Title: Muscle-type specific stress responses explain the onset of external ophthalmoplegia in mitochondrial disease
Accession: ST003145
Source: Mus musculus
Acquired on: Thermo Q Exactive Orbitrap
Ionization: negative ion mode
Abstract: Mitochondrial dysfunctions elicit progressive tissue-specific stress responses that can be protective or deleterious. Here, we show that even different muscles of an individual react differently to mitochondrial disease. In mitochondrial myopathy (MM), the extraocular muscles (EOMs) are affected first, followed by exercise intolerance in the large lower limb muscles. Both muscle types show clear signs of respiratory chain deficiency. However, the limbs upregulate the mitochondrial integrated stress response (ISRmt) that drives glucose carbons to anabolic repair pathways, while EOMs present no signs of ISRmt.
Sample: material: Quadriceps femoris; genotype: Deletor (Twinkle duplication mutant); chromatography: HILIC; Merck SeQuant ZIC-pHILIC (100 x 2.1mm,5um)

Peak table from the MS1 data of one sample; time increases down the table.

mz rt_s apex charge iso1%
60.980 907 5.2e6 - -
59.997 912 2.4e5 - -
129.056 913 5.6e5 - -
115.040 914 2.5e5 - -
136.950 917 3.2e5 - -
89.002 922 3.8e5 - -
61.005 923 8.6e6 - -
60.998 924 2.4e6 - -
74.025 928 3.7e5 - -
101.025 929 3.0e5 - -
103.041 930 3.1e5 - -
101.061 932 3.8e5 - -
60.991 935 5.7e6 - -
60.981 938 8.3e6 - -
173.105 938 7.0e6 1 8
60.980 941 8.5e6 - -
131.083 942 9.3e5 - -
89.047 943 3.9e5 - -
143.108 955 4.1e5 - -
101.061 957 4.7e5 - -
60.988 961 1.6e6 - -
59.014 964 2.7e6 - -
61.006 967 8.6e6 - -
60.981 967 2.0e6 - -
143.108 967 2.9e5 - -
60.980 968 7.3e6 - -
60.998 968 2.0e6 - -
60.998 968 1.4e6 - -
61.006 973 7.8e6 - -
60.981 976 2.4e6 - -
60.998 976 2.0e6 - -
60.988 976 1.3e6 - -
103.041 976 2.5e5 - -
74.025 977 2.4e5 - -
157.123 979 4.0e5 - -
115.040 983 2.7e5 - -
59.014 991 2.9e6 - -
78.959 993 3.6e5 - -
89.047 993 3.4e5 - -
114.056 997 1.9e5 - -
60.980 999 7.4e6 - -
60.987 999 1.2e6 - -
61.005 1000 7.5e6 - -
76.992 1005 3.3e5 - -
143.108 1006 2.7e5 - -
90.972 1006 2.4e5 - -
59.985 1007 4.6e5 - -
156.013 1009 2.9e5 - -
74.025 1010 4.4e5 - -
115.040 1013 3.2e5 - -
60.981 1015 7.7e6 - -
60.980 1017 8.3e6 - -
73.030 1027 3.1e5 - -
101.025 1027 2.1e5 - -
60.981 1030 8.4e6 - -
60.990 1031 4.9e6 - -
143.108 1033 4.5e5 - -
85.030 1036 2.9e5 - -
120.972 1040 2.8e5 - -
61.006 1041 6.8e6 - -
136.950 1041 4.3e5 - -
135.066 1042 3.1e5 - -
59.014 1046 2.9e6 - -
103.041 1046 2.6e5 - -
91.669 1046 1.8e5 - -
102.057 1047 3.0e5 - -
89.002 1051 4.0e5 - -
90.028 1052 2.2e6 - -
116.072 1052 4.9e5 - -
60.021 1054 3.3e5 - -
61.006 1055 8.6e6 - -
59.985 1055 3.9e5 - -
61.006 1058 2.6e6 - -
59.025 1060 5.6e5 - -
103.041 1060 2.6e5 - -
120.973 1060 2.5e5 - -
91.040 1061 8.1e5 - -
61.006 1064 8.7e6 - -
115.040 1064 2.2e5 - -
101.025 1065 2.9e5 - -
85.030 1066 2.6e5 - -
62.013 1067 3.2e5 - -
60.998 1070 1.7e6 - -
61.044 1071 1.0e6 - -
60.998 1075 1.4e6 - -
59.014 1081 2.8e6 - -
101.061 1081 3.6e5 - -
85.030 1081 3.0e5 - -
76.992 1081 2.6e5 - -
84.009 1085 1.1e6 - -
61.006 1087 8.6e6 - -
74.025 1088 2.5e5 - -
61.031 1089 4.1e5 - -
135.066 1091 2.6e5 - -
78.959 1091 2.5e5 - -
74.994 1096 1.3e6 - -
89.047 1100 3.4e5 - -
120.972 1101 3.2e5 - -
60.980 1102 8.7e6 - -
61.005 1102 8.4e6 - -
